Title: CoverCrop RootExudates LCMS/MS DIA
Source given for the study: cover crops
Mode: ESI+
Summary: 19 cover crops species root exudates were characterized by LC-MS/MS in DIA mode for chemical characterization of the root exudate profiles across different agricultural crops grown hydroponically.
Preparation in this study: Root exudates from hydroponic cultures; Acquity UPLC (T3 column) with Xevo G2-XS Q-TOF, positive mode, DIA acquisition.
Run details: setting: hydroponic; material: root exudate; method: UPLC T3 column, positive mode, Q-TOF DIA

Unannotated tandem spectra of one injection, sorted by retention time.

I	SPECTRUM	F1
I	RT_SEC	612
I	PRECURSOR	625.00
| mass | Rel. Int. |
| :--- | :--- |
| 133.087 | 23 |
| 211.112 | 42 |
| 278.248 | 27 |
| 279.164 | 53 |
| 290.248 | 25 |
| 419.276 | 61 |
| 463.302 | 100 |
| 464.306 | 23 |
| 467.205 | 32 |
| 507.328 | 47 |
| 527.262 | 32 |
| 532.340 | 29 |
| 551.355 | 39 |
| 595.381 | 37 |
END

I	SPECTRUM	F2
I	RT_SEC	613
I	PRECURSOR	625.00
| mass | Rel. Int. |
| :--- | :--- |
| 133.087 | 23 |
| 211.111 | 37 |
| 278.248 | 24 |
| 279.163 | 34 |
| 290.248 | 22 |
| 419.276 | 45 |
| 463.302 | 100 |
| 464.306 | 25 |
| 467.205 | 42 |
| 507.328 | 54 |
| 532.340 | 25 |
| 534.354 | 30 |
| 551.354 | 35 |
| 595.381 | 35 |
END

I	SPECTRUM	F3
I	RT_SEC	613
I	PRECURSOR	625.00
| mass | Rel. Int. |
| :--- | :--- |
| 133.087 | 22 |
| 211.112 | 39 |
| 278.249 | 22 |
| 279.163 | 23 |
| 419.277 | 34 |
| 463.303 | 100 |
| 464.307 | 27 |
| 467.205 | 46 |
| 507.329 | 61 |
| 527.262 | 18 |
| 534.356 | 39 |
| 551.354 | 39 |
| 595.381 | 36 |
| 621.282 | 25 |
END

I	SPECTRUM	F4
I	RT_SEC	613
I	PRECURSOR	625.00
| mass | Rel. Int. |
| :--- | :--- |
| 133.087 | 22 |
| 211.112 | 42 |
| 278.248 | 19 |
| 290.249 | 19 |
| 419.276 | 24 |
| 463.303 | 100 |
| 464.306 | 25 |
| 467.205 | 53 |
| 507.329 | 75 |
| 508.332 | 19 |
| 534.355 | 40 |
| 551.354 | 38 |
| 595.381 | 35 |
| 621.283 | 25 |
END

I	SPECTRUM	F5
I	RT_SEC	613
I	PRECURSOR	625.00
| mass | Rel. Int. |
| :--- | :--- |
| 133.086 | 23 |
| 201.047 | 18 |
| 211.112 | 49 |
| 278.248 | 20 |
| 290.249 | 19 |
| 463.302 | 100 |
| 464.306 | 25 |
| 467.205 | 61 |
| 507.329 | 100 |
| 508.332 | 26 |
| 534.355 | 39 |
| 551.354 | 51 |
| 595.381 | 37 |
| 621.282 | 26 |
END

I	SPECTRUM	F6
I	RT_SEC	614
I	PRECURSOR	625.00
| mass | Rel. Int. |
| :--- | :--- |
| 133.086 | 22 |
| 211.112 | 45 |
| 278.248 | 16 |
| 290.248 | 16 |
| 463.303 | 84 |
| 464.306 | 21 |
| 467.205 | 56 |
| 507.328 | 100 |
| 508.332 | 26 |
| 534.355 | 25 |
| 551.354 | 55 |
| 552.358 | 16 |
| 595.381 | 37 |
| 621.282 | 21 |
END

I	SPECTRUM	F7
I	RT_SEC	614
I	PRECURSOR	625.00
| mass | Rel. Int. |
| :--- | :--- |
| 133.087 | 22 |
| 211.112 | 44 |
| 291.233 | 15 |
| 363.193 | 15 |
| 463.302 | 70 |
| 464.306 | 16 |
| 467.205 | 54 |
| 507.329 | 100 |
| 508.333 | 28 |
| 534.356 | 15 |
| 551.355 | 61 |
| 552.359 | 19 |
| 595.381 | 39 |
| 621.283 | 15 |
END

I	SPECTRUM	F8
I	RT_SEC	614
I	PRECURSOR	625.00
| mass | Rel. Int. |
| :--- | :--- |
| 133.087 | 22 |
| 211.112 | 38 |
| 278.248 | 14 |
| 290.248 | 13 |
| 291.233 | 16 |
| 363.192 | 13 |
| 463.302 | 58 |
| 467.205 | 51 |
| 507.329 | 100 |
| 508.332 | 27 |
| 551.355 | 75 |
| 552.358 | 22 |
| 595.380 | 46 |
| 596.384 | 13 |
END

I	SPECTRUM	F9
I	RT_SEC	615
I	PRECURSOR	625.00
| mass | Rel. Int. |
| :--- | :--- |
| 133.087 | 24 |
| 211.112 | 32 |
| 278.248 | 12 |
| 290.248 | 12 |
| 291.233 | 16 |
| 371.163 | 14 |
| 463.302 | 47 |
| 467.205 | 48 |
| 507.329 | 100 |
| 508.333 | 26 |
| 551.355 | 86 |
| 552.358 | 24 |
| 595.381 | 59 |
| 596.385 | 18 |
END

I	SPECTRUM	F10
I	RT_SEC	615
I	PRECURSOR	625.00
| mass | Rel. Int. |
| :--- | :--- |
| 133.086 | 27 |
| 211.112 | 30 |
| 278.247 | 12 |
| 290.248 | 12 |
| 291.233 | 22 |
| 371.162 | 17 |
| 463.301 | 37 |
| 467.205 | 46 |
| 507.328 | 100 |
| 508.332 | 26 |
| 551.354 | 97 |
| 552.358 | 29 |
| 595.381 | 72 |
| 596.385 | 23 |
END

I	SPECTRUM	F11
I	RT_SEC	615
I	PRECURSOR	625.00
| mass | Rel. Int. |
| :--- | :--- |
| 133.086 | 28 |
| 177.112 | 12 |
| 211.112 | 25 |
| 278.248 | 12 |
| 291.233 | 22 |
| 371.163 | 20 |
| 463.300 | 27 |
| 467.205 | 39 |
| 507.328 | 91 |
| 508.331 | 23 |
| 551.354 | 100 |
| 552.358 | 29 |
| 595.381 | 86 |
| 596.385 | 28 |
END

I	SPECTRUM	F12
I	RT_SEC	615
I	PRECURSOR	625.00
| mass | Rel. Int. |
| :--- | :--- |
| 89.060 | 32 |
| 133.086 | 38 |
| 177.113 | 16 |
| 211.113 | 23 |
| 291.233 | 22 |
| 371.164 | 23 |
| 463.300 | 21 |
| 467.206 | 34 |
| 507.329 | 83 |
| 508.333 | 19 |
| 551.356 | 100 |
| 552.360 | 29 |
| 595.382 | 97 |
| 596.387 | 27 |
END

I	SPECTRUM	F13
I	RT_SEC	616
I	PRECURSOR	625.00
| mass | Rel. Int. |
| :--- | :--- |
| 89.060 | 12 |
| 133.086 | 31 |
| 177.112 | 15 |
| 211.112 | 21 |
| 291.233 | 24 |
| 371.163 | 23 |
| 463.297 | 16 |
| 467.205 | 27 |
| 507.328 | 64 |
| 508.332 | 16 |
| 551.355 | 94 |
| 552.358 | 27 |
| 595.381 | 100 |
| 596.385 | 32 |
END

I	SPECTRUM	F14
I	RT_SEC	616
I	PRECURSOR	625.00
| mass | Rel. Int. |
| :--- | :--- |
| 89.060 | 13 |
| 133.086 | 32 |
| 177.112 | 15 |
| 211.112 | 19 |
| 291.232 | 26 |
| 371.163 | 24 |
| 463.295 | 15 |
| 467.204 | 20 |
| 507.327 | 48 |
| 508.332 | 13 |
| 551.354 | 83 |
| 552.358 | 25 |
| 595.381 | 100 |
| 596.384 | 31 |
END

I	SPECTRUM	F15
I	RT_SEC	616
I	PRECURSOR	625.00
| mass | Rel. Int. |
| :--- | :--- |
| 89.060 | 13 |
| 133.086 | 34 |
| 177.112 | 17 |
| 211.113 | 19 |
| 291.232 | 27 |
| 371.163 | 26 |
| 463.293 | 12 |
| 467.205 | 17 |
| 507.326 | 38 |
| 551.354 | 77 |
| 552.358 | 22 |
| 595.381 | 100 |
| 596.384 | 32 |
| 617.426 | 12 |
END

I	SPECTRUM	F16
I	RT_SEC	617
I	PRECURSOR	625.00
| mass | Rel. Int. |
| :--- | :--- |
| 89.060 | 15 |
| 133.086 | 39 |
| 177.112 | 20 |
| 211.113 | 17 |
| 291.232 | 30 |
| 371.163 | 28 |
| 463.291 | 14 |
| 467.205 | 14 |
| 507.324 | 31 |
| 551.354 | 69 |
| 552.357 | 19 |
| 595.381 | 100 |
| 596.384 | 32 |
| 617.425 | 13 |
END

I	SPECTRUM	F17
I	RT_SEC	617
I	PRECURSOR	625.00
| mass | Rel. Int. |
| :--- | :--- |
| 89.060 | 17 |
| 133.086 | 44 |
| 177.112 | 23 |
| 211.113 | 17 |
| 291.232 | 34 |
| 371.162 | 31 |
| 463.286 | 14 |
| 507.321 | 29 |
| 551.353 | 63 |
| 552.358 | 18 |
| 573.399 | 11 |
| 595.380 | 100 |
| 596.385 | 31 |
| 617.425 | 14 |
END

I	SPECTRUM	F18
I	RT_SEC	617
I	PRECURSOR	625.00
| mass | Rel. Int. |
| :--- | :--- |
| 89.060 | 20 |
| 133.086 | 51 |
| 177.113 | 27 |
| 211.114 | 16 |
| 291.233 | 38 |
| 371.163 | 34 |
| 463.283 | 17 |
| 485.290 | 12 |
| 507.319 | 30 |
| 551.353 | 57 |
| 552.357 | 15 |
| 595.381 | 100 |
| 596.384 | 31 |
| 617.425 | 15 |
END

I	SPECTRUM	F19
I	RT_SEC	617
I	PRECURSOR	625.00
| mass | Rel. Int. |
| :--- | :--- |
| 89.060 | 26 |
| 133.086 | 64 |
| 177.112 | 34 |
| 211.113 | 19 |
| 291.233 | 46 |
| 371.163 | 40 |
| 463.280 | 22 |
| 485.290 | 21 |
| 507.316 | 36 |
| 529.316 | 17 |
| 551.349 | 54 |
| 595.380 | 100 |
| 596.384 | 31 |
| 617.425 | 17 |
END

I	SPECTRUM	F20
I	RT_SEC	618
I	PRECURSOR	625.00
| mass | Rel. Int. |
| :--- | :--- |
| 89.060 | 33 |
| 133.086 | 82 |
| 177.112 | 43 |
| 211.113 | 23 |
| 291.232 | 57 |
| 371.163 | 48 |
| 441.264 | 22 |
| 463.280 | 33 |
| 485.290 | 32 |
| 507.312 | 47 |
| 529.315 | 26 |
| 551.347 | 60 |
| 595.379 | 100 |
| 596.384 | 31 |
END

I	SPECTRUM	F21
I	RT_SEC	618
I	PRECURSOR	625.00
| mass | Rel. Int. |
| :--- | :--- |
| 89.060 | 39 |
| 133.086 | 95 |
| 177.112 | 52 |
| 211.114 | 29 |
| 291.232 | 62 |
| 340.394 | 45 |
| 371.162 | 54 |
| 463.279 | 43 |
| 485.290 | 44 |
| 507.310 | 59 |
| 529.316 | 43 |
| 551.343 | 69 |
| 595.378 | 100 |
| 596.382 | 29 |
END

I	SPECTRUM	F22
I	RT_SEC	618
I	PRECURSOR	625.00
| mass | Rel. Int. |
| :--- | :--- |
| 89.060 | 40 |
| 133.086 | 100 |
| 177.112 | 55 |
| 291.232 | 65 |
| 340.394 | 100 |
| 371.163 | 56 |
| 441.264 | 31 |
| 463.279 | 50 |
| 485.290 | 54 |
| 507.308 | 72 |
| 529.316 | 51 |
| 551.341 | 76 |
| 573.342 | 34 |
| 595.374 | 89 |
END

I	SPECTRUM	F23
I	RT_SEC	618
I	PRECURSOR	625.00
| mass | Rel. Int. |
| :--- | :--- |
| 89.060 | 25 |
| 133.086 | 59 |
| 177.112 | 32 |
| 291.232 | 38 |
| 340.394 | 100 |
| 341.397 | 23 |
| 371.162 | 33 |
| 463.278 | 34 |
| 485.290 | 40 |
| 507.307 | 49 |
| 529.316 | 39 |
| 551.338 | 48 |
| 573.342 | 26 |
| 595.372 | 52 |
END

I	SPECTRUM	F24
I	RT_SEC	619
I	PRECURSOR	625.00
| mass | Rel. Int. |
| :--- | :--- |
| 89.060 | 19 |
| 133.086 | 46 |
| 177.112 | 25 |
| 291.232 | 28 |
| 340.394 | 100 |
| 341.398 | 23 |
| 371.163 | 26 |
| 463.278 | 28 |
| 485.290 | 32 |
| 507.306 | 42 |
| 529.316 | 34 |
| 551.336 | 42 |
| 573.343 | 25 |
| 595.369 | 40 |
END

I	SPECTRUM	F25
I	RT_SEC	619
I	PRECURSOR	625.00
| mass | Rel. Int. |
| :--- | :--- |
| 133.086 | 38 |
| 177.113 | 21 |
| 291.232 | 23 |
| 340.394 | 100 |
| 341.398 | 24 |
| 371.163 | 21 |
| 463.278 | 26 |
| 485.290 | 31 |
| 507.306 | 38 |
| 529.316 | 34 |
| 529.818 | 19 |
| 551.334 | 39 |
| 573.342 | 25 |
| 595.367 | 34 |
END

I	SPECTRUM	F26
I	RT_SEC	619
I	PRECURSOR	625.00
| mass | Rel. Int. |
| :--- | :--- |
| 133.086 | 35 |
| 177.113 | 18 |
| 291.232 | 19 |
| 340.394 | 100 |
| 341.398 | 23 |
| 371.163 | 20 |
| 463.279 | 25 |
| 485.290 | 29 |
| 507.305 | 39 |
| 529.316 | 33 |
| 529.817 | 18 |
| 551.334 | 37 |
| 573.341 | 26 |
| 595.366 | 33 |
END

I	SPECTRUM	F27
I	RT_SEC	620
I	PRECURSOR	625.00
| mass | Rel. Int. |
| :--- | :--- |
| 133.087 | 35 |
| 291.232 | 19 |
| 340.394 | 100 |
| 341.398 | 25 |
| 371.163 | 21 |
| 463.279 | 26 |
| 485.290 | 32 |
| 507.306 | 41 |
| 507.805 | 19 |
| 529.316 | 38 |
| 529.817 | 19 |
| 551.334 | 43 |
| 573.343 | 29 |
| 595.365 | 37 |
END

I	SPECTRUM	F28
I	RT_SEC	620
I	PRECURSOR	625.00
| mass | Rel. Int. |
| :--- | :--- |
| 133.086 | 35 |
| 291.232 | 20 |
| 340.394 | 100 |
| 341.398 | 24 |
| 371.163 | 23 |
| 463.280 | 26 |
| 485.290 | 30 |
| 507.305 | 45 |
| 529.316 | 39 |
| 529.817 | 20 |
| 551.333 | 44 |
| 551.831 | 21 |
| 573.342 | 31 |
| 595.365 | 38 |
END

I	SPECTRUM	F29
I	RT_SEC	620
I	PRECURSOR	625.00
| mass | Rel. Int. |
| :--- | :--- |
| 133.087 | 35 |
| 340.394 | 100 |
| 341.397 | 22 |
| 371.163 | 24 |
| 438.287 | 23 |
| 463.282 | 27 |
| 485.291 | 32 |
| 487.232 | 26 |
| 507.307 | 45 |
| 529.317 | 39 |
| 551.334 | 47 |
| 573.344 | 32 |
| 580.474 | 27 |
| 595.367 | 44 |
END

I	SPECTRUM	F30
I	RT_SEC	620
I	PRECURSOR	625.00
| mass | Rel. Int. |
| :--- | :--- |
| 133.086 | 35 |
| 211.112 | 27 |
| 340.393 | 100 |
| 371.163 | 28 |
| 385.292 | 28 |
| 438.287 | 29 |
| 485.290 | 29 |
| 487.231 | 34 |
| 507.308 | 47 |
| 529.317 | 37 |
| 551.334 | 47 |
| 573.342 | 29 |
| 580.472 | 61 |
| 595.366 | 42 |
END

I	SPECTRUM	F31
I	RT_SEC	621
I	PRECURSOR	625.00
| mass | Rel. Int. |
| :--- | :--- |
| 133.086 | 33 |
| 201.047 | 31 |
| 211.112 | 34 |
| 340.393 | 99 |
| 371.163 | 33 |
| 385.292 | 40 |
| 438.287 | 47 |
| 487.231 | 44 |
| 507.311 | 50 |
| 529.316 | 36 |
| 551.335 | 48 |
| 580.472 | 100 |
| 581.476 | 37 |
| 595.367 | 44 |
END

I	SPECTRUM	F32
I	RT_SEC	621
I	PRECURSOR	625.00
| mass | Rel. Int. |
| :--- | :--- |
| 133.086 | 34 |
| 211.112 | 37 |
| 279.094 | 31 |
| 281.190 | 34 |
| 340.394 | 84 |
| 371.163 | 29 |
| 385.292 | 45 |
| 438.286 | 49 |
| 487.231 | 42 |
| 507.313 | 43 |
| 551.340 | 46 |
| 580.472 | 100 |
| 581.474 | 36 |
| 595.370 | 40 |
END

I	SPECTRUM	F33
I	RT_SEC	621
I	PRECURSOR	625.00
| mass | Rel. Int. |
| :--- | :--- |
| 133.087 | 36 |
| 201.047 | 39 |
| 211.112 | 47 |
| 281.190 | 47 |
| 340.394 | 86 |
| 385.292 | 64 |
| 438.287 | 70 |
| 479.263 | 45 |
| 487.231 | 51 |
| 507.316 | 53 |
| 532.339 | 39 |
| 551.343 | 58 |
| 580.472 | 100 |
| 581.475 | 36 |
END

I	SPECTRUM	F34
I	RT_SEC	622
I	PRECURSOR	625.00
| mass | Rel. Int. |
| :--- | :--- |
| 201.046 | 50 |
| 211.112 | 62 |
| 279.094 | 57 |
| 281.190 | 55 |
| 340.393 | 94 |
| 385.292 | 100 |
| 438.287 | 99 |
| 479.263 | 63 |
| 487.232 | 58 |
| 507.317 | 61 |
| 532.339 | 53 |
| 551.346 | 66 |
| 580.471 | 88 |
| 595.373 | 58 |
END

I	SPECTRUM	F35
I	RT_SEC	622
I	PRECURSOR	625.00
| mass | Rel. Int. |
| :--- | :--- |
| 201.047 | 45 |
| 211.112 | 53 |
| 279.095 | 44 |
| 281.190 | 50 |
| 340.394 | 70 |
| 385.292 | 89 |
| 399.274 | 49 |
| 438.287 | 100 |
| 438.788 | 42 |
| 479.263 | 57 |
| 487.232 | 44 |
| 532.341 | 44 |
| 551.349 | 53 |
| 595.378 | 48 |
END

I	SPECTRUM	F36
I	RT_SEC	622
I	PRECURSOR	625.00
| mass | Rel. Int. |
| :--- | :--- |
| 201.047 | 39 |
| 211.112 | 48 |
| 279.093 | 42 |
| 281.190 | 32 |
| 340.394 | 51 |
| 385.292 | 87 |
| 399.272 | 36 |
| 438.286 | 100 |
| 438.788 | 46 |
| 479.263 | 50 |
| 487.231 | 31 |
| 507.321 | 38 |
| 551.350 | 53 |
| 595.378 | 46 |
END

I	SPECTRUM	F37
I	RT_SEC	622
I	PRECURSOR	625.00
| mass | Rel. Int. |
| :--- | :--- |
| 133.087 | 34 |
| 201.047 | 46 |
| 211.112 | 47 |
| 279.094 | 46 |
| 290.248 | 27 |
| 292.263 | 27 |
| 340.394 | 45 |
| 385.292 | 86 |
| 399.274 | 28 |
| 438.286 | 100 |
| 438.788 | 47 |
| 479.262 | 37 |
| 551.352 | 45 |
| 595.378 | 50 |
END

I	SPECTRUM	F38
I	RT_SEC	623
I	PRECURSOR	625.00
| mass | Rel. Int. |
| :--- | :--- |
| 133.086 | 29 |
| 186.185 | 40 |
| 201.046 | 37 |
| 211.112 | 52 |
| 279.094 | 37 |
| 292.263 | 26 |
| 340.394 | 34 |
| 385.292 | 71 |
| 429.319 | 33 |
| 438.287 | 100 |
| 438.789 | 43 |
| 507.322 | 26 |
| 551.352 | 35 |
| 595.378 | 44 |
END

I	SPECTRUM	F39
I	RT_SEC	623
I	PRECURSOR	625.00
| mass | Rel. Int. |
| :--- | :--- |
| 133.086 | 27 |
| 186.186 | 66 |
| 201.047 | 39 |
| 211.112 | 45 |
| 279.094 | 36 |
| 340.394 | 28 |
| 385.292 | 64 |
| 429.318 | 47 |
| 438.287 | 100 |
| 438.788 | 44 |
| 443.301 | 32 |
| 534.355 | 38 |
| 551.351 | 33 |
| 595.379 | 42 |
END

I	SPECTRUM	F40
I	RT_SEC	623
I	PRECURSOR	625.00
| mass | Rel. Int. |
| :--- | :--- |
| 133.087 | 33 |
| 186.185 | 84 |
| 201.047 | 39 |
| 211.112 | 48 |
| 268.264 | 34 |
| 279.093 | 37 |
| 355.282 | 27 |
| 385.292 | 67 |
| 429.319 | 74 |
| 438.287 | 100 |
| 438.787 | 43 |
| 443.301 | 48 |
| 534.354 | 73 |
| 595.378 | 40 |
END

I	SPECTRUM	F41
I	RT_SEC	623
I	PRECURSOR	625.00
| mass | Rel. Int. |
| :--- | :--- |
| 133.087 | 27 |
| 186.185 | 74 |
| 201.046 | 33 |
| 211.112 | 43 |
| 268.263 | 28 |
| 279.094 | 35 |
| 385.292 | 53 |
| 429.318 | 78 |
| 438.286 | 83 |
| 438.789 | 38 |
| 443.301 | 50 |
| 534.355 | 100 |
| 535.358 | 31 |
| 595.379 | 31 |
END

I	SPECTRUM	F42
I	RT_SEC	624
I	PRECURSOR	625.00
| mass | Rel. Int. |
| :--- | :--- |
| 133.087 | 22 |
| 186.185 | 51 |
| 201.047 | 30 |
| 211.112 | 33 |
| 268.263 | 19 |
| 279.094 | 25 |
| 385.293 | 42 |
| 429.318 | 73 |
| 438.287 | 66 |
| 438.788 | 27 |
| 443.303 | 44 |
| 534.355 | 100 |
| 535.358 | 32 |
| 595.376 | 22 |
END

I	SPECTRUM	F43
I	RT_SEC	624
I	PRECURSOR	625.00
| mass | Rel. Int. |
| :--- | :--- |
| 133.087 | 20 |
| 186.185 | 31 |
| 201.047 | 24 |
| 211.112 | 30 |
| 279.093 | 23 |
| 385.292 | 34 |
| 429.319 | 68 |
| 438.286 | 54 |
| 438.787 | 25 |
| 443.303 | 35 |
| 534.354 | 100 |
| 535.357 | 32 |
| 606.429 | 51 |
| 607.432 | 24 |
END

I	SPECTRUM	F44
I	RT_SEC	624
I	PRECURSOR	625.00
| mass | Rel. Int. |
| :--- | :--- |
| 133.086 | 17 |
| 186.185 | 18 |
| 201.046 | 17 |
| 211.112 | 25 |
| 385.292 | 31 |
| 429.319 | 57 |
| 438.286 | 42 |
| 438.789 | 20 |
| 443.300 | 21 |
| 473.344 | 20 |
| 534.355 | 77 |
| 535.357 | 24 |
| 606.430 | 100 |
| 607.433 | 43 |
END

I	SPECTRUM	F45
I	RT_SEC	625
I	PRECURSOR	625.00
| mass | Rel. Int. |
| :--- | :--- |
| 133.087 | 11 |
| 201.047 | 10 |
| 211.112 | 15 |
| 279.094 | 10 |
| 385.292 | 17 |
| 429.319 | 36 |
| 438.288 | 26 |
| 438.788 | 11 |
| 473.344 | 16 |
| 534.355 | 36 |
| 535.358 | 11 |
| 606.430 | 100 |
| 607.433 | 45 |
| 608.437 | 10 |
END

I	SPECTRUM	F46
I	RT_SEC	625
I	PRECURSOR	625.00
| mass | Rel. Int. |
| :--- | :--- |
| 133.086 | 8 |
| 201.047 | 8 |
| 211.112 | 11 |
| 279.094 | 8 |
| 292.263 | 6 |
| 385.293 | 11 |
| 429.319 | 25 |
| 438.287 | 18 |
| 438.789 | 8 |
| 473.344 | 15 |
| 534.355 | 19 |
| 606.430 | 100 |
| 607.434 | 43 |
| 608.436 | 9 |
END

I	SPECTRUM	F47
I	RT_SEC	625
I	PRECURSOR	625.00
| mass | Rel. Int. |
| :--- | :--- |
| 133.087 | 7 |
| 201.047 | 7 |
| 211.112 | 11 |
| 385.293 | 10 |
| 429.318 | 23 |
| 438.286 | 16 |
| 438.788 | 7 |
| 443.331 | 8 |
| 473.345 | 16 |
| 487.327 | 9 |
| 534.354 | 11 |
| 606.430 | 100 |
| 607.433 | 44 |
| 608.436 | 9 |
END

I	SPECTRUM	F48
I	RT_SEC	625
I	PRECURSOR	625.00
| mass | Rel. Int. |
| :--- | :--- |
| 133.086 | 8 |
| 201.046 | 9 |
| 211.112 | 13 |
| 279.093 | 9 |
| 385.293 | 10 |
| 429.318 | 26 |
| 438.287 | 16 |
| 443.332 | 8 |
| 473.344 | 19 |
| 487.330 | 12 |
| 517.372 | 7 |
| 606.430 | 100 |
| 607.434 | 43 |
| 608.437 | 9 |
END

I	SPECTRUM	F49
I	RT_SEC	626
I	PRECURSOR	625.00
| mass | Rel. Int. |
| :--- | :--- |
| 133.087 | 11 |
| 211.112 | 18 |
| 279.093 | 10 |
| 309.205 | 11 |
| 385.292 | 10 |
| 399.307 | 12 |
| 429.318 | 37 |
| 438.286 | 18 |
| 443.331 | 12 |
| 473.344 | 26 |
| 487.327 | 13 |
| 517.370 | 12 |
| 606.430 | 100 |
| 607.433 | 44 |
END

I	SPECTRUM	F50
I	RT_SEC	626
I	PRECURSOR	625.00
| mass | Rel. Int. |
| :--- | :--- |
| 133.087 | 18 |
| 201.047 | 19 |
| 211.112 | 31 |
| 279.093 | 17 |
| 399.307 | 21 |
| 429.318 | 54 |
| 438.287 | 29 |
| 443.333 | 18 |
| 473.345 | 39 |
| 487.327 | 18 |
| 517.370 | 22 |
| 561.399 | 18 |
| 606.430 | 100 |
| 607.433 | 41 |
END

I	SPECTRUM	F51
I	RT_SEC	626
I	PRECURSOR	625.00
| mass | Rel. Int. |
| :--- | :--- |
| 133.087 | 31 |
| 211.112 | 54 |
| 279.094 | 26 |
| 309.205 | 28 |
| 399.308 | 32 |
| 425.215 | 30 |
| 429.319 | 87 |
| 438.287 | 43 |
| 443.333 | 34 |
| 473.345 | 61 |
| 517.371 | 41 |
| 561.397 | 32 |
| 606.430 | 100 |
| 607.434 | 42 |
END

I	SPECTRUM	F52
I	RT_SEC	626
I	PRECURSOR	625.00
| mass | Rel. Int. |
| :--- | :--- |
| 133.087 | 36 |
| 201.047 | 36 |
| 211.112 | 82 |
| 279.093 | 34 |
| 297.240 | 33 |
| 399.308 | 40 |
| 425.215 | 74 |
| 429.319 | 100 |
| 438.288 | 45 |
| 443.334 | 40 |
| 473.345 | 76 |
| 517.370 | 49 |
| 561.397 | 41 |
| 606.430 | 72 |
END

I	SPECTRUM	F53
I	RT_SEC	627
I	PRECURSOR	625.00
| mass | Rel. Int. |
| :--- | :--- |
| 133.087 | 29 |
| 201.046 | 24 |
| 211.112 | 81 |
| 297.239 | 27 |
| 399.307 | 34 |
| 425.214 | 100 |
| 429.318 | 66 |
| 438.287 | 31 |
| 443.333 | 34 |
| 473.344 | 61 |
| 487.358 | 25 |
| 517.370 | 39 |
| 561.396 | 35 |
| 606.429 | 33 |
END

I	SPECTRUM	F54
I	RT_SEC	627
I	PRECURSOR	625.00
| mass | Rel. Int. |
| :--- | :--- |
| 133.086 | 17 |
| 201.047 | 17 |
| 211.112 | 60 |
| 365.193 | 21 |
| 399.307 | 21 |
| 425.214 | 100 |
| 426.218 | 20 |
| 429.318 | 35 |
| 438.286 | 17 |
| 443.334 | 23 |
| 473.344 | 37 |
| 487.359 | 15 |
| 517.371 | 24 |
| 561.396 | 21 |
END

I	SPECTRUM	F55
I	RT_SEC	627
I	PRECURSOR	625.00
| mass | Rel. Int. |
| :--- | :--- |
| 133.087 | 13 |
| 201.046 | 11 |
| 211.112 | 55 |
| 279.094 | 12 |
| 365.193 | 21 |
| 399.308 | 14 |
| 425.214 | 100 |
| 426.218 | 21 |
| 429.318 | 22 |
| 443.333 | 18 |
| 455.240 | 11 |
| 473.344 | 27 |
| 517.371 | 16 |
| 561.397 | 14 |
END

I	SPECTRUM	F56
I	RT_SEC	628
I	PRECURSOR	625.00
| mass | Rel. Int. |
| :--- | :--- |
| 133.087 | 10 |
| 211.112 | 48 |
| 279.094 | 8 |
| 365.193 | 22 |
| 399.307 | 12 |
| 425.214 | 100 |
| 426.217 | 20 |
| 429.318 | 14 |
| 443.334 | 15 |
| 455.240 | 9 |
| 473.344 | 19 |
| 487.359 | 9 |
| 517.371 | 13 |
| 561.398 | 11 |
END

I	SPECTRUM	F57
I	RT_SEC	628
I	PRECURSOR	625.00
| mass | Rel. Int. |
| :--- | :--- |
| 133.087 | 9 |
| 211.112 | 47 |
| 365.193 | 23 |
| 399.307 | 10 |
| 425.214 | 100 |
| 426.218 | 20 |
| 429.319 | 11 |
| 443.333 | 14 |
| 455.239 | 10 |
| 473.344 | 15 |
| 487.359 | 9 |
| 517.371 | 12 |
| 561.396 | 10 |
| 575.394 | 10 |
END

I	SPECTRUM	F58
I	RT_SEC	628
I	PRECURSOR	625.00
| mass | Rel. Int. |
| :--- | :--- |
| 133.087 | 10 |
| 211.112 | 48 |
| 341.266 | 17 |
| 365.193 | 22 |
| 399.307 | 11 |
| 425.215 | 100 |
| 426.217 | 20 |
| 429.318 | 10 |
| 443.334 | 16 |
| 455.241 | 11 |
| 473.344 | 13 |
| 487.360 | 10 |
| 517.371 | 12 |
| 561.397 | 10 |
END

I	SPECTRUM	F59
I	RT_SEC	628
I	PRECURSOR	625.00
| mass | Rel. Int. |
| :--- | :--- |
| 133.087 | 11 |
| 211.112 | 51 |
| 341.266 | 33 |
| 365.193 | 22 |
| 399.308 | 14 |
| 425.214 | 100 |
| 426.218 | 19 |
| 429.319 | 10 |
| 443.334 | 17 |
| 455.240 | 13 |
| 473.345 | 14 |
| 487.360 | 13 |
| 517.370 | 13 |
| 561.397 | 11 |
END

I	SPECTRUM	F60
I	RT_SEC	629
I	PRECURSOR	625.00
| mass | Rel. Int. |
| :--- | :--- |
| 133.087 | 16 |
| 211.112 | 57 |
| 341.266 | 67 |
| 342.270 | 13 |
| 365.194 | 22 |
| 399.308 | 20 |
| 425.215 | 100 |
| 426.218 | 20 |
| 443.334 | 24 |
| 455.240 | 20 |
| 473.344 | 16 |
| 487.360 | 18 |
| 517.370 | 18 |
| 561.396 | 16 |
END

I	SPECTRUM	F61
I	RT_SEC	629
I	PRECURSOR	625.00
| mass | Rel. Int. |
| :--- | :--- |
| 133.087 | 17 |
| 211.112 | 54 |
| 341.267 | 100 |
| 342.270 | 19 |
| 365.193 | 16 |
| 399.308 | 24 |
| 425.215 | 76 |
| 443.334 | 30 |
| 455.241 | 23 |
| 473.345 | 17 |
| 487.360 | 25 |
| 517.370 | 17 |
| 531.385 | 16 |
| 561.397 | 17 |
END

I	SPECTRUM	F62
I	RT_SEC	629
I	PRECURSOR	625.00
| mass | Rel. Int. |
| :--- | :--- |
| 133.087 | 15 |
| 201.046 | 12 |
| 211.112 | 35 |
| 279.094 | 12 |
| 341.266 | 100 |
| 342.270 | 19 |
| 399.308 | 18 |
| 425.214 | 34 |
| 443.334 | 27 |
| 455.240 | 19 |
| 487.360 | 22 |
| 517.371 | 14 |
| 531.385 | 14 |
| 561.397 | 13 |
END

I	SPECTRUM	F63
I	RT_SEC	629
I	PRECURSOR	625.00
| mass | Rel. Int. |
| :--- | :--- |
| 133.087 | 14 |
| 211.112 | 26 |
| 279.094 | 11 |
| 341.266 | 100 |
| 342.269 | 18 |
| 399.308 | 19 |
| 425.214 | 15 |
| 443.334 | 26 |
| 455.240 | 17 |
| 487.360 | 22 |
| 531.385 | 16 |
| 561.397 | 11 |
| 575.410 | 12 |
| 619.433 | 11 |
END

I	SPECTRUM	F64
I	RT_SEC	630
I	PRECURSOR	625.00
| mass | Rel. Int. |
| :--- | :--- |
| 133.087 | 15 |
| 211.112 | 23 |
| 341.266 | 100 |
| 342.270 | 18 |
| 376.318 | 12 |
| 385.292 | 21 |
| 399.308 | 19 |
| 429.318 | 12 |
| 443.334 | 30 |
| 455.240 | 15 |
| 487.360 | 24 |
| 531.386 | 17 |
| 575.411 | 14 |
| 619.435 | 13 |
END

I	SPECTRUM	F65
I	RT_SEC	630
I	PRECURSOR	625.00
| mass | Rel. Int. |
| :--- | :--- |
| 133.087 | 17 |
| 211.112 | 26 |
| 341.266 | 100 |
| 342.270 | 19 |
| 376.319 | 18 |
| 385.292 | 48 |
| 399.308 | 22 |
| 429.318 | 17 |
| 443.334 | 38 |
| 455.240 | 15 |
| 487.360 | 30 |
| 531.386 | 22 |
| 575.411 | 20 |
| 619.436 | 16 |
END

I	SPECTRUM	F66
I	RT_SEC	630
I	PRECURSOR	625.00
| mass | Rel. Int. |
| :--- | :--- |
| 133.087 | 22 |
| 211.112 | 29 |
| 279.094 | 18 |
| 341.266 | 80 |
| 376.319 | 28 |
| 385.292 | 100 |
| 386.296 | 20 |
| 399.308 | 23 |
| 429.318 | 21 |
| 443.333 | 44 |
| 487.360 | 37 |
| 531.386 | 29 |
| 575.410 | 24 |
| 619.436 | 21 |
END

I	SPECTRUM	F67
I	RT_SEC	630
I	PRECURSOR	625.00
| mass | Rel. Int. |
| :--- | :--- |
| 133.087 | 13 |
| 211.112 | 20 |
| 279.094 | 11 |
| 341.266 | 29 |
| 376.319 | 20 |
| 385.292 | 100 |
| 386.296 | 20 |
| 399.308 | 14 |
| 429.318 | 17 |
| 443.333 | 27 |
| 487.360 | 24 |
| 531.386 | 17 |
| 575.412 | 16 |
| 619.436 | 13 |
END

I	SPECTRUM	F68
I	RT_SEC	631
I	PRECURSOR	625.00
| mass | Rel. Int. |
| :--- | :--- |
| 133.087 | 9 |
| 211.112 | 14 |
| 292.264 | 7 |
| 341.266 | 11 |
| 376.319 | 16 |
| 385.292 | 100 |
| 386.296 | 20 |
| 399.308 | 9 |
| 429.318 | 15 |
| 443.333 | 18 |
| 487.360 | 16 |
| 531.385 | 11 |
| 575.412 | 11 |
| 619.436 | 9 |
END

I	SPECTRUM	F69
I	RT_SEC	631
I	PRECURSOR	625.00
| mass | Rel. Int. |
| :--- | :--- |
| 133.087 | 7 |
| 211.112 | 11 |
| 292.264 | 5 |
| 376.319 | 13 |
| 385.292 | 100 |
| 386.296 | 20 |
| 399.308 | 6 |
| 429.318 | 17 |
| 443.334 | 13 |
| 487.360 | 13 |
| 531.258 | 5 |
| 531.386 | 9 |
| 575.412 | 8 |
| 619.437 | 8 |
END

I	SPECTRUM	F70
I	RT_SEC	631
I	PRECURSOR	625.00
| mass | Rel. Int. |
| :--- | :--- |
| 133.087 | 6 |
| 211.112 | 8 |
| 376.319 | 10 |
| 385.292 | 100 |
| 386.296 | 20 |
| 399.307 | 5 |
| 429.318 | 23 |
| 430.322 | 5 |
| 443.334 | 9 |
| 487.359 | 10 |
| 531.257 | 5 |
| 531.386 | 7 |
| 575.412 | 7 |
| 619.438 | 6 |
END

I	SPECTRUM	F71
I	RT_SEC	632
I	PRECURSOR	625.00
| mass | Rel. Int. |
| :--- | :--- |
| 133.087 | 6 |
| 211.112 | 8 |
| 376.318 | 9 |
| 385.292 | 100 |
| 386.296 | 20 |
| 399.308 | 5 |
| 429.318 | 37 |
| 430.322 | 9 |
| 443.334 | 8 |
| 487.360 | 10 |
| 531.258 | 5 |
| 531.386 | 7 |
| 575.411 | 7 |
| 619.437 | 6 |
END

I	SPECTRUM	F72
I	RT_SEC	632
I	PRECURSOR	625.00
| mass | Rel. Int. |
| :--- | :--- |
| 133.087 | 7 |
| 211.111 | 9 |
| 376.318 | 7 |
| 385.292 | 100 |
| 386.296 | 21 |
| 429.318 | 66 |
| 430.322 | 15 |
| 443.334 | 9 |
| 473.345 | 6 |
| 487.360 | 11 |
| 531.258 | 6 |
| 531.386 | 9 |
| 575.411 | 8 |
| 619.438 | 7 |
END

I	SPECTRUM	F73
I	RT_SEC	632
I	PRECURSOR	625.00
| mass | Rel. Int. |
| :--- | :--- |
| 133.086 | 7 |
| 211.112 | 9 |
| 385.292 | 85 |
| 386.295 | 17 |
| 399.308 | 6 |
| 429.318 | 100 |
| 430.322 | 23 |
| 443.334 | 9 |
| 473.344 | 11 |
| 487.360 | 10 |
| 531.257 | 6 |
| 531.386 | 9 |
| 575.411 | 8 |
| 619.438 | 7 |
END

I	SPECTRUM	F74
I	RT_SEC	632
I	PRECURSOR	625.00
| mass | Rel. Int. |
| :--- | :--- |
| 133.086 | 6 |
| 211.112 | 7 |
| 385.292 | 45 |
| 386.295 | 9 |
| 399.308 | 4 |
| 429.318 | 100 |
| 430.322 | 22 |
| 443.334 | 7 |
| 473.344 | 16 |
| 487.360 | 7 |
| 531.258 | 5 |
| 531.386 | 7 |
| 575.412 | 6 |
| 619.438 | 6 |
END

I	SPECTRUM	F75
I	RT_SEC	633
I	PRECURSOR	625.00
| mass | Rel. Int. |
| :--- | :--- |
| 133.086 | 5 |
| 211.112 | 5 |
| 385.292 | 23 |
| 386.295 | 4 |
| 429.318 | 100 |
| 430.322 | 23 |
| 443.334 | 5 |
| 473.344 | 23 |
| 474.348 | 5 |
| 487.359 | 5 |
| 531.257 | 4 |
| 531.385 | 5 |
| 575.411 | 5 |
| 619.437 | 5 |
END

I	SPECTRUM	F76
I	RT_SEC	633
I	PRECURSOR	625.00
| mass | Rel. Int. |
| :--- | :--- |
| 133.086 | 5 |
| 211.112 | 5 |
| 283.205 | 6 |
| 385.292 | 12 |
| 429.319 | 100 |
| 430.322 | 22 |
| 443.335 | 5 |
| 473.345 | 35 |
| 474.348 | 9 |
| 487.360 | 5 |
| 517.371 | 6 |
| 531.386 | 5 |
| 575.412 | 5 |
| 619.438 | 4 |
END

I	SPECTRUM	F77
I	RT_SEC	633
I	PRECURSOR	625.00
| mass | Rel. Int. |
| :--- | :--- |
| 133.086 | 6 |
| 283.205 | 11 |
| 385.292 | 6 |
| 429.318 | 100 |
| 430.322 | 22 |
| 443.334 | 5 |
| 473.344 | 55 |
| 474.348 | 13 |
| 487.360 | 5 |
| 517.371 | 12 |
| 531.257 | 4 |
| 531.385 | 4 |
| 575.411 | 5 |
| 619.438 | 5 |
END

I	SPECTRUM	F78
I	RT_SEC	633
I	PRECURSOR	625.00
| mass | Rel. Int. |
| :--- | :--- |
| 133.086 | 8 |
| 283.205 | 23 |
| 429.318 | 100 |
| 430.322 | 23 |
| 443.334 | 6 |
| 473.345 | 92 |
| 474.348 | 22 |
| 487.360 | 6 |
| 517.371 | 26 |
| 518.374 | 7 |
| 531.257 | 6 |
| 561.396 | 7 |
| 575.412 | 5 |
| 619.438 | 6 |
END

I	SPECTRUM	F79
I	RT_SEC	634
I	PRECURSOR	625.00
| mass | Rel. Int. |
| :--- | :--- |
| 89.060 | 6 |
| 133.087 | 9 |
| 283.206 | 32 |
| 284.210 | 7 |
| 429.318 | 68 |
| 430.322 | 16 |
| 443.334 | 5 |
| 473.344 | 100 |
| 474.348 | 25 |
| 487.360 | 5 |
| 517.371 | 39 |
| 518.374 | 10 |
| 531.257 | 6 |
| 561.397 | 12 |
END

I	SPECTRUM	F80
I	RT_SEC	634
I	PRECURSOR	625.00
| mass | Rel. Int. |
| :--- | :--- |
| 89.060 | 6 |
| 133.087 | 10 |
| 283.206 | 38 |
| 284.209 | 8 |
| 429.319 | 42 |
| 430.322 | 9 |
| 473.345 | 100 |
| 474.348 | 24 |
| 517.371 | 54 |
| 518.374 | 14 |
| 531.258 | 6 |
| 561.397 | 21 |
| 562.401 | 6 |
| 605.423 | 8 |
END

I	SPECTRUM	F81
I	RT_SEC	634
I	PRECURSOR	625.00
| mass | Rel. Int. |
| :--- | :--- |
| 89.060 | 7 |
| 133.087 | 12 |
| 283.206 | 46 |
| 284.210 | 10 |
| 429.318 | 26 |
| 430.321 | 6 |
| 473.344 | 100 |
| 474.348 | 25 |
| 517.370 | 77 |
| 518.374 | 20 |
| 531.258 | 6 |
| 561.397 | 37 |
| 562.400 | 11 |
| 605.423 | 16 |
END

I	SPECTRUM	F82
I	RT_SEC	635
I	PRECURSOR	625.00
| mass | Rel. Int. |
| :--- | :--- |
| 89.060 | 9 |
| 133.087 | 17 |
| 177.112 | 8 |
| 283.205 | 53 |
| 284.209 | 11 |
| 429.318 | 16 |
| 473.344 | 90 |
| 474.348 | 22 |
| 517.370 | 100 |
| 518.374 | 26 |
| 561.396 | 61 |
| 562.400 | 18 |
| 605.423 | 30 |
| 606.426 | 9 |
END

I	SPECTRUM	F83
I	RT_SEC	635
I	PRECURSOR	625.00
| mass | Rel. Int. |
| :--- | :--- |
| 89.060 | 11 |
| 133.087 | 19 |
| 177.112 | 9 |
| 283.206 | 42 |
| 284.210 | 9 |
| 429.318 | 8 |
| 473.344 | 60 |
| 474.348 | 15 |
| 517.370 | 100 |
| 518.373 | 26 |
| 561.397 | 79 |
| 562.400 | 22 |
| 605.423 | 47 |
| 606.427 | 15 |
END

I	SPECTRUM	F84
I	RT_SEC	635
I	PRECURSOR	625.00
| mass | Rel. Int. |
| :--- | :--- |
| 89.060 | 15 |
| 133.086 | 26 |
| 177.112 | 12 |
| 211.112 | 7 |
| 257.248 | 8 |
| 283.206 | 25 |
| 473.344 | 22 |
| 517.370 | 75 |
| 518.371 | 21 |
| 539.416 | 7 |
| 561.396 | 100 |
| 562.399 | 29 |
| 605.423 | 84 |
| 606.427 | 26 |
END

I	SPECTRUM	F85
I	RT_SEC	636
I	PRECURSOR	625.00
| mass | Rel. Int. |
| :--- | :--- |
| 89.060 | 16 |
| 133.086 | 30 |
| 177.112 | 16 |
| 211.112 | 8 |
| 257.248 | 8 |
| 283.205 | 15 |
| 473.344 | 12 |
| 517.371 | 56 |
| 518.371 | 16 |
| 561.397 | 98 |
| 562.400 | 28 |
| 600.468 | 7 |
| 605.423 | 100 |
| 606.427 | 30 |
END

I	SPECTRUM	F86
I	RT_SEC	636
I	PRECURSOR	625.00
| mass | Rel. Int. |
| :--- | :--- |
| 89.060 | 17 |
| 133.086 | 33 |
| 177.112 | 17 |
| 211.112 | 9 |
| 257.248 | 9 |
| 283.204 | 8 |
| 517.370 | 34 |
| 518.367 | 11 |
| 561.396 | 80 |
| 562.399 | 23 |
| 583.440 | 7 |
| 600.467 | 7 |
| 605.422 | 100 |
| 606.426 | 31 |
END

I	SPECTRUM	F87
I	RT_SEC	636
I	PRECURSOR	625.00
| mass | Rel. Int. |
| :--- | :--- |
| 89.060 | 19 |
| 133.086 | 35 |
| 177.112 | 18 |
| 211.112 | 12 |
| 257.248 | 10 |
| 301.274 | 8 |
| 443.334 | 8 |
| 487.360 | 8 |
| 517.370 | 22 |
| 561.397 | 65 |
| 562.400 | 18 |
| 600.468 | 8 |
| 605.423 | 100 |
| 606.426 | 30 |
END

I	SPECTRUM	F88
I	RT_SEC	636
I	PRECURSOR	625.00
| mass | Rel. Int. |
| :--- | :--- |
| 89.060 | 23 |
| 133.086 | 44 |
| 177.112 | 23 |
| 211.112 | 17 |
| 257.248 | 12 |
| 443.334 | 11 |
| 468.297 | 10 |
| 487.360 | 11 |
| 517.370 | 15 |
| 561.396 | 54 |
| 562.399 | 14 |
| 575.412 | 10 |
| 605.423 | 100 |
| 606.426 | 30 |
END

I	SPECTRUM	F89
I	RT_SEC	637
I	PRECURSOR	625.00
| mass | Rel. Int. |
| :--- | :--- |
| 89.060 | 27 |
| 133.086 | 52 |
| 177.112 | 30 |
| 211.112 | 25 |
| 257.248 | 14 |
| 443.333 | 17 |
| 446.284 | 16 |
| 468.296 | 16 |
| 487.359 | 17 |
| 490.311 | 14 |
| 561.396 | 42 |
| 575.412 | 14 |
| 605.423 | 100 |
| 606.426 | 31 |
END

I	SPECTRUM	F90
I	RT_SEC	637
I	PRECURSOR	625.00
| mass | Rel. Int. |
| :--- | :--- |
| 89.060 | 38 |
| 133.086 | 76 |
| 177.112 | 40 |
| 211.112 | 45 |
| 443.333 | 31 |
| 468.297 | 28 |
| 487.359 | 30 |
| 490.310 | 25 |
| 531.386 | 25 |
| 561.396 | 38 |
| 575.411 | 26 |
| 605.422 | 100 |
| 606.425 | 32 |
| 619.438 | 25 |
END

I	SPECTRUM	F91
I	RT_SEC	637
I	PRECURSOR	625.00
| mass | Rel. Int. |
| :--- | :--- |
| 89.060 | 49 |
| 133.086 | 100 |
| 177.112 | 53 |
| 211.112 | 72 |
| 292.264 | 34 |
| 443.333 | 50 |
| 446.284 | 34 |
| 468.296 | 38 |
| 487.360 | 55 |
| 531.385 | 46 |
| 561.397 | 33 |
| 575.412 | 45 |
| 605.422 | 93 |
| 619.438 | 47 |
END
